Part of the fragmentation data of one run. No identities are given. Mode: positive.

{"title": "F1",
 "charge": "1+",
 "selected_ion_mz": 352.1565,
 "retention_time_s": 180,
 "mz_array": [58.0658, 70.0531, 83.0610, 109.0451, 123.0242, 138.0715, 148.0556, 150.0712, 179.0976, 191.0975, 212.0872, 239.0983, 253.1136, 266.1086, 281.1318, 324.1503, 325.1546, 352.1573],
 "intensity_array": [7, 5, 8, 12, 14, 10, 9, 11, 9, 14, 10, 4, 4, 8, 23, 100, 5, 14]}

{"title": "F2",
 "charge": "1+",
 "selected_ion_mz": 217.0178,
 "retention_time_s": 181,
 "mz_array": [58.0659, 59.0803, 86.0969, 98.0967, 111.0439, 128.1070, 130.0322, 156.1377, 170.1172, 217.0178],
 "intensity_array": [6, 5, 15, 15, 10, 11, 16, 7, 11, 100]}

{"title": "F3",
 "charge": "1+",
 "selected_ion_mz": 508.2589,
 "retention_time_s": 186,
 "mz_array": [57.0707, 59.0612, 60.0645, 60.0816, 83.0496, 92.0198, 92.0251, 97.0053, 117.0101, 147.0202, 149.0359, 165.0309, 198.0883, 213.0073, 243.0177, 449.1853],
 "intensity_array": [3, 100, 2, 16, 17, 5, 2, 7, 44, 12, 3, 11, 6, 3, 28, 41]}

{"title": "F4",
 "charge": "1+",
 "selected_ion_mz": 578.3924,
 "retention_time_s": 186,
 "mz_array": [60.0815, 86.0969, 104.1072, 124.9997, 184.0731, 520.3394, 521.3418],
 "intensity_array": [3, 12, 3, 6, 100, 28, 3]}

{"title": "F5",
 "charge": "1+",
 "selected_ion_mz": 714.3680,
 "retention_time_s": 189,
 "mz_array": [60.0815, 86.0969, 104.1073, 124.9998, 184.0730, 185.0767, 520.3394, 521.3424],
 "intensity_array": [3, 13, 4, 7, 100, 2, 26, 4]}

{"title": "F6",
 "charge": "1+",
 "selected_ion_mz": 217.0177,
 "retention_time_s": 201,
 "mz_array": [86.0965, 98.0967, 109.9580, 116.9683, 130.0325, 153.8620, 155.0708, 157.0747, 161.9114, 217.0178],
 "intensity_array": [7, 14, 6, 12, 14, 6, 7, 7, 6, 100]}

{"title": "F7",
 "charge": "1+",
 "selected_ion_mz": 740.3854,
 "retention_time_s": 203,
 "mz_array": [60.0816, 86.0969, 104.1075, 124.9997, 184.0732, 546.3552, 547.3581],
 "intensity_array": [3, 13, 4, 8, 100, 21, 3]}

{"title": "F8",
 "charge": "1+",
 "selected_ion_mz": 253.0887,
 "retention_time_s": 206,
 "mz_array": [59.0611, 108.9267, 116.9681, 132.9631, 168.9838, 195.0358],
 "intensity_array": [100, 24, 44, 8, 13, 44]}

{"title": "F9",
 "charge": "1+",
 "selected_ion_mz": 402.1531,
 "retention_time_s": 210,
 "mz_array": [69.0454, 70.0531, 83.0609, 105.0699, 108.0809, 118.0656, 173.0210, 200.0685, 212.0680, 241.0941, 257.0880, 262.0831, 303.1126, 316.1076, 331.1326, 374.1467, 375.1483, 402.1538],
 "intensity_array": [4, 13, 10, 4, 5, 5, 12, 4, 11, 21, 10, 5, 3, 3, 4, 100, 12, 15]}

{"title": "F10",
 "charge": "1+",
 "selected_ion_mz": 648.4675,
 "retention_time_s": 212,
 "mz_array": [57.0706, 59.0499, 71.0860, 85.1017, 87.0446, 89.0601, 92.0216, 103.0395, 121.0649, 133.0858, 147.0801, 177.1124, 184.0729, 261.2219, 305.2469, 491.2897, 631.4370, 648.4655],
 "intensity_array": [7, 6, 23, 24, 9, 100, 11, 6, 20, 43, 6, 6, 8, 20, 18, 7, 24, 53]}

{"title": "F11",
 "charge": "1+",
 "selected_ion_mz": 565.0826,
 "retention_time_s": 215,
 "mz_array": [89.0601, 92.0210, 104.1074, 116.9681, 118.9836, 133.0856, 184.8557, 195.0359, 196.0393, 268.9496, 310.9972, 329.0055, 353.0434, 371.0536, 372.0566, 547.3305],
 "intensity_array": [13, 3, 2, 62, 4, 5, 3, 100, 4, 7, 5, 9, 3, 76, 4, 3]}

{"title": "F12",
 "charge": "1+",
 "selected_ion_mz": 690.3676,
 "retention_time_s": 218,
 "mz_array": [60.0815, 86.0969, 104.1073, 124.9998, 184.0731, 185.0764, 496.3394, 497.3430],
 "intensity_array": [3, 12, 2, 6, 100, 2, 24, 2]}

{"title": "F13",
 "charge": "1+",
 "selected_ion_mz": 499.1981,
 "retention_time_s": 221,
 "mz_array": [60.0816, 86.0969, 87.1003, 104.1071, 124.9998, 126.0027, 127.0041, 184.0731, 185.0767, 186.0775, 187.0811, 457.1508, 499.1976],
 "intensity_array": [5, 21, 7, 3, 11, 2, 3, 100, 47, 37, 2, 11, 13]}

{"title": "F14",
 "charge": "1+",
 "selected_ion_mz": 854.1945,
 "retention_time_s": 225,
 "mz_array": [92.0200, 92.0247, 135.9009, 225.0246, 340.2939, 352.2606, 497.1432, 511.1589, 543.5143, 559.1415, 570.1683, 614.1607, 615.1636, 632.1735, 660.1684, 808.1818],
 "intensity_array": [5, 3, 3, 3, 4, 21, 5, 46, 4, 15, 21, 100, 13, 7, 24, 6]}

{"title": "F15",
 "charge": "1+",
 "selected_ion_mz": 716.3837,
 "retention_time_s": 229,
 "mz_array": [60.0815, 86.0969, 104.1072, 124.9997, 184.0730, 522.3548, 523.3584],
 "intensity_array": [3, 13, 2, 7, 100, 23, 2]}

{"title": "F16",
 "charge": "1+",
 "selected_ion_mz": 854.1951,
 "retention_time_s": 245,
 "mz_array": [73.0261, 89.0602, 104.1071, 184.0737, 489.8340, 511.1566, 512.1653, 555.0670, 559.1419, 570.1691, 572.1443, 573.1551, 614.1586, 615.1583, 632.1708, 643.0739, 660.1628, 808.1840],
 "intensity_array": [3, 4, 4, 3, 3, 38, 4, 3, 17, 20, 5, 6, 100, 17, 6, 3, 21, 15]}

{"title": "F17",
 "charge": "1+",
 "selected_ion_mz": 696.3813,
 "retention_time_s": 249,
 "mz_array": [57.0707, 59.0611, 60.0815, 83.0496, 147.1165, 239.0463, 337.0229, 393.0859, 469.1189, 525.1793, 581.2419, 637.3044, 696.3768],
 "intensity_array": [4, 100, 89, 6, 6, 2, 14, 6, 2, 11, 19, 26, 5]}

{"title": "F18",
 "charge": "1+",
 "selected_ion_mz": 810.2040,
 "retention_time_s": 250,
 "mz_array": [98.0969, 156.1382, 174.1489, 498.1505, 557.1628, 558.1664, 615.1711, 616.1761, 617.1789, 810.2068],
 "intensity_array": [3, 8, 4, 14, 41, 6, 3, 100, 15, 5]}

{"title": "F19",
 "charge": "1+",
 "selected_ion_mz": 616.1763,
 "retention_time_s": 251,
 "mz_array": [61.9077, 92.0231, 497.1451, 498.1497, 499.1510, 557.1630, 558.1664, 616.1759],
 "intensity_array": [2, 1, 2, 30, 4, 48, 7, 100]}

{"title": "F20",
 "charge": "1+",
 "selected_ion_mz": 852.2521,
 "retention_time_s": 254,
 "mz_array": [92.0203, 98.0967, 156.1385, 217.0177, 498.1503, 557.1627, 558.1675, 616.1760, 617.1797, 659.2866, 852.2540],
 "intensity_array": [4, 3, 3, 20, 15, 43, 7, 100, 16, 7, 8]}

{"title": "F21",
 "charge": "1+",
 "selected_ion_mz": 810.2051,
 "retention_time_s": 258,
 "mz_array": [61.9072, 498.1495, 499.1529, 557.1628, 558.1663, 615.1785, 616.1759, 617.1789, 810.2048],
 "intensity_array": [2, 15, 3, 46, 7, 2, 100, 13, 5]}

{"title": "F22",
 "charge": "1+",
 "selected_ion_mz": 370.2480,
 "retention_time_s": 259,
 "mz_array": [116.9681, 118.9837, 134.9783, 152.9891, 159.0144, 184.8549, 192.8972, 195.0359, 268.9495, 310.9965, 329.0067, 334.2711, 335.2745, 353.0428, 370.2491],
 "intensity_array": [91, 5, 3, 2, 3, 4, 3, 100, 5, 5, 13, 60, 4, 3, 18]}

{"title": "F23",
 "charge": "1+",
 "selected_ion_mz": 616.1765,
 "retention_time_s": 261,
 "mz_array": [61.9076, 497.1485, 498.1491, 499.1512, 557.1628, 558.1674, 616.1757],
 "intensity_array": [2, 2, 33, 3, 49, 5, 100]}

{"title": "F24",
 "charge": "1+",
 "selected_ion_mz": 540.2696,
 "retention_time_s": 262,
 "mz_array": [59.0610, 60.0303, 60.0814, 71.0862, 73.0289, 89.0603, 92.0194, 92.0249, 104.1072, 133.0856, 152.1066, 176.9922, 184.0741, 198.1125, 341.3063, 439.2215, 440.2271, 540.2692],
 "intensity_array": [3, 3, 3, 2, 2, 3, 3, 3, 9, 2, 4, 23, 3, 7, 3, 100, 10, 78]}

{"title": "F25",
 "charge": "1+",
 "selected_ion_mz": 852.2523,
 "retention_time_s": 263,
 "mz_array": [92.0190, 498.1499, 557.1635, 558.1615, 616.1763, 617.1805, 852.2521],
 "intensity_array": [3, 12, 40, 7, 100, 15, 7]}

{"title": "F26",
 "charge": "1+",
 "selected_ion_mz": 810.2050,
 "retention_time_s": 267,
 "mz_array": [498.1494, 557.1628, 558.1651, 615.1802, 616.1760, 617.1790, 810.2057],
 "intensity_array": [14, 39, 5, 2, 100, 13, 4]}

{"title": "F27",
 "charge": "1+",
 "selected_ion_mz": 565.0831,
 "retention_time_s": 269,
 "mz_array": [89.0601, 116.9681, 118.9838, 133.0861, 134.9785, 159.0147, 161.0306, 184.8559, 195.0360, 268.9496, 310.9967, 329.0076, 353.0429, 371.0539, 372.0560, 547.3322],
 "intensity_array": [11, 56, 4, 4, 3, 3, 2, 3, 100, 8, 6, 9, 3, 71, 3, 3]}

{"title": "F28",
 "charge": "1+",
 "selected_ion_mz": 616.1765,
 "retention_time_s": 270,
 "mz_array": [61.9077, 497.1437, 498.1500, 499.1510, 557.0723, 557.1631, 558.1682, 616.1763],
 "intensity_array": [2, 2, 29, 3, 1, 45, 6, 100]}

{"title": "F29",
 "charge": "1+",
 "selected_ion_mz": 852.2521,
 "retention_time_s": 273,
 "mz_array": [61.9074, 92.0236, 498.1498, 557.1634, 558.1705, 616.1761, 616.2798, 617.1779, 852.2521],
 "intensity_array": [2, 4, 12, 45, 7, 100, 2, 17, 6]}

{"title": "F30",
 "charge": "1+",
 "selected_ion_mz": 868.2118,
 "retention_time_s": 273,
 "mz_array": [442.1257, 496.1292, 498.1463, 499.1521, 511.1592, 572.1697, 573.1578, 584.1804, 587.1769, 614.1584, 628.1761, 629.1774, 630.1930, 631.1931, 632.1874, 646.1892, 674.1813, 822.1993],
 "intensity_array": [5, 6, 9, 8, 39, 8, 33, 17, 7, 7, 100, 20, 8, 72, 24, 6, 34, 15]}

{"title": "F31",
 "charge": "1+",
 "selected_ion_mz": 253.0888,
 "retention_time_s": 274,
 "mz_array": [59.0611, 81.0705, 108.9268, 116.9681, 126.9370, 132.9626, 150.9556, 168.9839, 195.0360],
 "intensity_array": [100, 2, 30, 45, 3, 10, 5, 21, 37]}

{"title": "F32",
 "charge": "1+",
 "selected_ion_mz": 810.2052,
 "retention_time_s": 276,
 "mz_array": [133.0650, 177.0905, 498.1499, 557.1629, 558.1649, 615.1736, 616.1761, 617.1794, 810.2053],
 "intensity_array": [2, 6, 13, 42, 6, 2, 100, 14, 5]}

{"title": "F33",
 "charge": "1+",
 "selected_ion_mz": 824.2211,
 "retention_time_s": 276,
 "mz_array": [70.0221, 498.1497, 499.1555, 557.1631, 558.1639, 571.1785, 572.1809, 630.1917, 631.1948, 824.2202],
 "intensity_array": [5, 15, 4, 21, 3, 17, 3, 100, 15, 5]}

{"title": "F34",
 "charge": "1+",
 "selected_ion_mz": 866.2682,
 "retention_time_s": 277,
 "mz_array": [70.0222, 92.0200, 498.1497, 499.1537, 557.1628, 558.1666, 571.1774, 572.1857, 630.1917, 631.1939, 866.2683],
 "intensity_array": [4, 2, 15, 3, 22, 2, 16, 2, 100, 16, 7]}

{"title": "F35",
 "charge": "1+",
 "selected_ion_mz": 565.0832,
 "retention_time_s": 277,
 "mz_array": [89.0601, 92.0206, 116.9680, 118.9839, 133.0856, 159.0154, 184.8558, 195.0359, 268.9494, 310.9960, 329.0066, 353.0399, 371.0536, 372.0571, 547.3331],
 "intensity_array": [11, 3, 62, 4, 5, 3, 3, 100, 6, 5, 10, 3, 68, 4, 4]}

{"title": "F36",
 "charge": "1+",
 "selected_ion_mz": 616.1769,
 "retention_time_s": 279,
 "mz_array": [61.9075, 92.0219, 195.0371, 497.1474, 498.1497, 499.1538, 557.1631, 558.1674, 616.1761],
 "intensity_array": [1, 1, 1, 1, 25, 3, 44, 6, 100]}

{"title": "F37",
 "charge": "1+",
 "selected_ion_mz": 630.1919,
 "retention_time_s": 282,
 "mz_array": [61.9076, 70.0178, 70.0222, 92.0223, 483.1285, 497.1443, 498.1494, 499.1544, 557.1628, 558.1636, 571.1787, 572.1830, 630.1915],
 "intensity_array": [1, 2, 4, 2, 2, 2, 33, 6, 26, 4, 21, 5, 100]}

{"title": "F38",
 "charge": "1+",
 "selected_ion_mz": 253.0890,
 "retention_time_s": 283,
 "mz_array": [59.0612, 92.0205, 108.9268, 116.9681, 126.9372, 132.9629, 150.9552, 168.9839, 193.0021, 195.0360],
 "intensity_array": [100, 5, 31, 56, 4, 9, 2, 22, 6, 41]}

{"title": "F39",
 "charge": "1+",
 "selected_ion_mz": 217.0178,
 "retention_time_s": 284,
 "mz_array": [69.0705, 80.9483, 95.0857, 98.0967, 130.0320, 156.1391, 170.1183, 173.0818, 217.0178],
 "intensity_array": [4, 5, 5, 12, 6, 4, 3, 3, 100]}

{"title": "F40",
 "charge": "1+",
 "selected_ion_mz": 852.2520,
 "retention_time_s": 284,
 "mz_array": [184.0730, 491.2011, 498.1487, 557.1628, 558.1655, 587.6287, 616.1761, 617.1770, 852.2475],
 "intensity_array": [4, 2, 12, 39, 7, 2, 100, 16, 6]}

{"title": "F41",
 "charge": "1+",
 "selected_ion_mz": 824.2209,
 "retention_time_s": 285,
 "mz_array": [70.0222, 498.1494, 499.1549, 557.1631, 558.1656, 571.1787, 572.1831, 630.1917, 631.1946, 824.2239],
 "intensity_array": [5, 13, 4, 21, 3, 18, 2, 100, 16, 5]}

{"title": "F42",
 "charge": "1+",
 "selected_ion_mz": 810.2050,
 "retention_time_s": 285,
 "mz_array": [92.0219, 184.0731, 498.1486, 557.1625, 558.1669, 616.1760, 617.1786, 810.2121],
 "intensity_array": [4, 5, 11, 42, 5, 100, 14, 4]}

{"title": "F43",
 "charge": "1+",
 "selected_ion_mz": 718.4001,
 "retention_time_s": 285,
 "mz_array": [60.0814, 86.0970, 104.1073, 124.9997, 184.0731, 195.0358, 524.3712, 525.3718],
 "intensity_array": [3, 12, 4, 5, 100, 3, 24, 3]}

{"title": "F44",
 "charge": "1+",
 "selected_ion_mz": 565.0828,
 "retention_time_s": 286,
 "mz_array": [59.0611, 89.0603, 92.0191, 116.9681, 118.9837, 133.0856, 159.0150, 184.8559, 195.0359, 196.0392, 268.9500, 310.9963, 329.0067, 353.0424, 371.0540, 372.0567, 547.3323],
 "intensity_array": [2, 12, 2, 60, 3, 4, 3, 3, 100, 3, 7, 5, 13, 3, 75, 4, 4]}

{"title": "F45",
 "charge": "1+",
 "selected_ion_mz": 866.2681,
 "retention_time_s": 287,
 "mz_array": [70.0222, 92.0208, 498.1505, 499.1530, 557.1618, 571.1781, 630.1917, 630.2991, 631.1924, 866.2582],
 "intensity_array": [4, 4, 13, 3, 21, 17, 100, 2, 14, 6]}

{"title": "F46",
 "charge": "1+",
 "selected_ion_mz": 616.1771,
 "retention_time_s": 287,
 "mz_array": [59.0613, 60.0815, 61.9074, 73.0292, 100.1125, 107.8981, 116.9681, 194.0762, 195.0358, 280.7851, 343.8014, 473.3555, 497.1432, 498.1493, 499.1521, 557.1627, 558.1639, 616.1757],
 "intensity_array": [2, 2, 1, 1, 2, 1, 2, 1, 2, 1, 1, 1, 1, 27, 2, 46, 3, 100]}

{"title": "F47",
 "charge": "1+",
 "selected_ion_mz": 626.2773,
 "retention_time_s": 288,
 "mz_array": [195.0349, 217.0178, 238.9996, 396.2719, 432.2485],
 "intensity_array": [3, 100, 4, 11, 29]}

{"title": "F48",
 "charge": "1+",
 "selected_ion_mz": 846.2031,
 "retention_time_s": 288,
 "mz_array": [73.0292, 184.0728, 235.1837, 396.2713, 397.2740, 398.2790, 433.2502, 434.2456, 435.2487, 436.2550, 510.9194, 593.1603, 607.1749, 608.1837, 612.5264, 670.1848, 756.1819, 846.2025],
 "intensity_array": [6, 8, 6, 56, 30, 8, 12, 100, 39, 7, 7, 13, 12, 68, 7, 24, 7, 88]}

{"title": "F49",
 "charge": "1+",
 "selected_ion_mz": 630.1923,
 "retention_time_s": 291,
 "mz_array": [59.0611, 61.9073, 70.0181, 70.0222, 73.0291, 89.0602, 92.0206, 100.1124, 195.0357, 497.1460, 498.1500, 498.2237, 499.1564, 557.1636, 558.1651, 571.1790, 572.1821, 630.1918],
 "intensity_array": [1, 1, 1, 4, 1, 1, 1, 1, 2, 1, 34, 1, 7, 26, 5, 22, 4, 100]}

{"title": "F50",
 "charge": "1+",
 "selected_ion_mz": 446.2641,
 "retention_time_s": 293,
 "mz_array": [71.0861, 92.0241, 149.0231, 170.0423, 309.2913, 378.2610, 392.2768, 410.2871, 411.2900, 446.2639],
 "intensity_array": [1, 1, 5, 9, 3, 7, 2, 36, 4, 100]}

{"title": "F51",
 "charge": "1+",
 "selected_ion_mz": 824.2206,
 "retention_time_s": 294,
 "mz_array": [70.0222, 498.1490, 499.1573, 557.1630, 558.1647, 571.1784, 572.1840, 630.1914, 631.1943, 824.2170],
 "intensity_array": [4, 16, 3, 21, 3, 19, 3, 100, 17, 5]}

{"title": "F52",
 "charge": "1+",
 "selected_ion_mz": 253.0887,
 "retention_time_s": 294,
 "mz_array": [59.0611, 81.0705, 92.0221, 95.0860, 108.9268, 116.9681, 126.9368, 132.9629, 150.9554, 168.9838, 193.0024, 195.0359, 211.0311],
 "intensity_array": [100, 2, 3, 3, 39, 58, 7, 8, 6, 24, 3, 46, 2]}

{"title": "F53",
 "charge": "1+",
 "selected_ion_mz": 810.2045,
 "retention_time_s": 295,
 "mz_array": [104.1074, 184.0728, 487.2820, 498.1501, 546.3530, 547.3587, 557.1633, 558.1643, 616.1759, 617.1782, 810.1990],
 "intensity_array": [15, 4, 3, 13, 4, 3, 38, 5, 100, 13, 4]}

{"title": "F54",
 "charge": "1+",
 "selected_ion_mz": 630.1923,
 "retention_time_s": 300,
 "mz_array": [70.0217, 73.0293, 92.0214, 104.1074, 105.1106, 108.9193, 203.0079, 206.9983, 415.8775, 482.1198, 497.1458, 498.1497, 499.1537, 557.1642, 558.1645, 562.3229, 571.1774, 630.1915],
 "intensity_array": [3, 2, 5, 32, 9, 2, 2, 2, 2, 2, 2, 30, 8, 24, 3, 2, 25, 100]}

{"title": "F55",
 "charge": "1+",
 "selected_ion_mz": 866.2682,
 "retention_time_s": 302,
 "mz_array": [70.0218, 104.1072, 487.2822, 498.1490, 557.1626, 571.1786, 630.1916, 631.1887, 853.1741],
 "intensity_array": [3, 6, 5, 18, 20, 21, 100, 15, 5]}

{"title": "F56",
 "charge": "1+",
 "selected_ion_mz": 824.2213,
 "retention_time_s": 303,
 "mz_array": [70.0222, 498.1490, 499.1553, 557.1630, 558.1668, 571.1785, 572.1833, 630.1917, 631.1942, 824.2172],
 "intensity_array": [4, 12, 2, 20, 3, 17, 2, 100, 14, 4]}

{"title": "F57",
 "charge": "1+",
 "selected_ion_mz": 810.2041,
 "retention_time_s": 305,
 "mz_array": [184.0731, 498.1508, 557.1624, 558.1639, 616.1758, 617.1782, 810.1936],
 "intensity_array": [2, 11, 44, 5, 100, 14, 2]}

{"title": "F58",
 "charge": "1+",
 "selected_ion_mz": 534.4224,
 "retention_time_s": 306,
 "mz_array": [116.9681, 134.9784, 152.9888, 195.0360, 196.0394, 237.0826, 238.0871, 298.3464, 299.3496],
 "intensity_array": [94, 9, 3, 96, 2, 100, 4, 43, 4]}

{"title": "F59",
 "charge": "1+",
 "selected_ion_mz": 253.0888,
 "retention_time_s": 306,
 "mz_array": [59.0612, 92.0219, 108.9268, 116.9681, 132.9632, 150.9556, 150.9729, 168.9837, 195.0359],
 "intensity_array": [100, 2, 25, 50, 6, 5, 2, 15, 37]}

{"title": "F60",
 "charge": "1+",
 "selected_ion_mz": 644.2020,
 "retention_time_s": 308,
 "mz_array": [59.0611, 92.0230, 116.9684, 195.0360, 299.1379, 347.1845, 448.9496, 483.1264, 484.1339, 498.1494, 499.1555, 570.8505, 571.1784, 572.1818, 644.2072],
 "intensity_array": [2, 3, 1, 2, 6, 1, 1, 1, 1, 40, 11, 1, 48, 7, 100]}

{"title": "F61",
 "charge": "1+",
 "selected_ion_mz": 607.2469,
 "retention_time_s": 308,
 "mz_array": [89.0601, 100.1122, 217.0176, 218.0212, 277.1310, 301.1401, 309.0840, 309.1205, 310.1245, 321.1205, 413.2646, 414.2708, 607.2519],
 "intensity_array": [4, 2, 41, 2, 8, 3, 3, 100, 9, 11, 20, 2, 32]}

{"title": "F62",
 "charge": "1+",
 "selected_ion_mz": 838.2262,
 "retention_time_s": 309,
 "mz_array": [498.1499, 499.1536, 513.1701, 571.1785, 572.1791, 644.2067, 645.2109],
 "intensity_array": [21, 4, 2, 30, 6, 100, 20]}

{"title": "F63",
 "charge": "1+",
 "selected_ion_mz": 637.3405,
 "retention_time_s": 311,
 "mz_array": [57.0706, 143.0854, 147.1167, 165.0309, 173.0357, 175.0160, 177.0905, 184.0731, 241.0622, 297.1241, 298.3469, 353.1872, 354.1912, 418.2243, 525.2126, 568.3880, 581.2701, 637.3412],
 "intensity_array": [16, 4, 7, 100, 6, 5, 12, 22, 13, 23, 5, 69, 4, 4, 6, 4, 20, 95]}

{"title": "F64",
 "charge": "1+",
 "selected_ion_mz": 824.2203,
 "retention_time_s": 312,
 "mz_array": [70.0221, 498.1481, 499.1540, 557.1632, 571.1782, 630.1913, 631.1940, 824.2149],
 "intensity_array": [4, 13, 3, 20, 18, 100, 16, 4]}

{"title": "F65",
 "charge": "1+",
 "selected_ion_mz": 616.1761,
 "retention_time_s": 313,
 "mz_array": [73.0292, 73.9183, 91.9812, 151.8758, 195.0366, 241.1625, 343.0534, 498.1485, 557.1625, 558.1655, 616.1755],
 "intensity_array": [4, 3, 2, 3, 4, 3, 3, 24, 46, 4, 100]}

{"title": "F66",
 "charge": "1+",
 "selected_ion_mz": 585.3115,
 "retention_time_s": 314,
 "mz_array": [73.0290, 92.0228, 116.9681, 134.9788, 195.0360, 196.0389, 271.1438, 299.1386, 300.1420],
 "intensity_array": [2, 2, 69, 3, 100, 2, 4, 76, 6]}

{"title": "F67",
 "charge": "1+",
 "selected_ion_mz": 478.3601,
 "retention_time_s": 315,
 "mz_array": [116.9681, 134.9782, 195.0359, 196.0391, 284.3307],
 "intensity_array": [62, 3, 100, 2, 22]}

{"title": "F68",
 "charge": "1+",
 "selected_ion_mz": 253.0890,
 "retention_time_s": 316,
 "mz_array": [59.0612, 92.0221, 108.9268, 116.9681, 126.9370, 132.9627, 150.9558, 150.9736, 168.9840, 193.0031, 195.0361, 211.0306],
 "intensity_array": [100, 7, 37, 48, 6, 8, 3, 2, 25, 5, 49, 3]}

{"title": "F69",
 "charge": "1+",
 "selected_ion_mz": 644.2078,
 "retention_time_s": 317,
 "mz_array": [73.0292, 89.0598, 92.0172, 92.0224, 116.9681, 195.0365, 197.0999, 228.8471, 497.1502, 497.3846, 498.1493, 499.1563, 571.1794, 572.1847, 631.4024, 635.5717, 638.7988, 644.2079],
 "intensity_array": [2, 2, 2, 9, 4, 7, 2, 2, 3, 2, 39, 9, 56, 4, 2, 2, 2, 100]}

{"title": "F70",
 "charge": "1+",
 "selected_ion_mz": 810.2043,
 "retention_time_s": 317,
 "mz_array": [92.0214, 184.0733, 395.7148, 498.1496, 499.1488, 557.1619, 558.1666, 616.1758, 617.1769, 767.0881, 810.1962],
 "intensity_array": [8, 3, 2, 14, 2, 38, 3, 100, 16, 2, 4]}

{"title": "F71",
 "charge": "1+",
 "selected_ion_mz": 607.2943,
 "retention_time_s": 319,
 "mz_array": [59.0611, 82.8875, 89.0601, 133.0856, 167.0645, 173.1940, 217.0179, 218.0218, 250.0621, 254.0564, 270.3163, 407.9608, 413.2659, 519.2836, 520.2849, 598.0807],
 "intensity_array": [5, 4, 24, 7, 5, 5, 100, 5, 31, 4, 18, 5, 53, 29, 8, 6]}

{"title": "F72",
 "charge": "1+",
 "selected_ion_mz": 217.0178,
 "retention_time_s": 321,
 "mz_array": [80.9483, 86.0969, 90.9771, 98.0967, 116.9683, 156.1378, 193.9679, 217.0178],
 "intensity_array": [14, 5, 4, 12, 5, 4, 3, 100]}

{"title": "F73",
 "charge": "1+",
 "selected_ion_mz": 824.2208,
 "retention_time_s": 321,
 "mz_array": [70.0184, 70.0222, 92.0194, 498.1506, 499.1536, 557.1629, 558.1646, 571.1793, 630.1912, 631.1954],
 "intensity_array": [2, 5, 2, 14, 6, 22, 2, 19, 100, 18]}

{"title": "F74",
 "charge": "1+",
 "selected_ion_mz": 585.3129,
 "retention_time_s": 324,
 "mz_array": [73.0291, 116.9681, 134.9783, 195.0359, 196.0393, 299.1380, 540.3806, 541.3866],
 "intensity_array": [2, 75, 2, 100, 2, 11, 2, 2]}

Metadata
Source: Homo sapiens
MS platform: Q-Exactive MS
Study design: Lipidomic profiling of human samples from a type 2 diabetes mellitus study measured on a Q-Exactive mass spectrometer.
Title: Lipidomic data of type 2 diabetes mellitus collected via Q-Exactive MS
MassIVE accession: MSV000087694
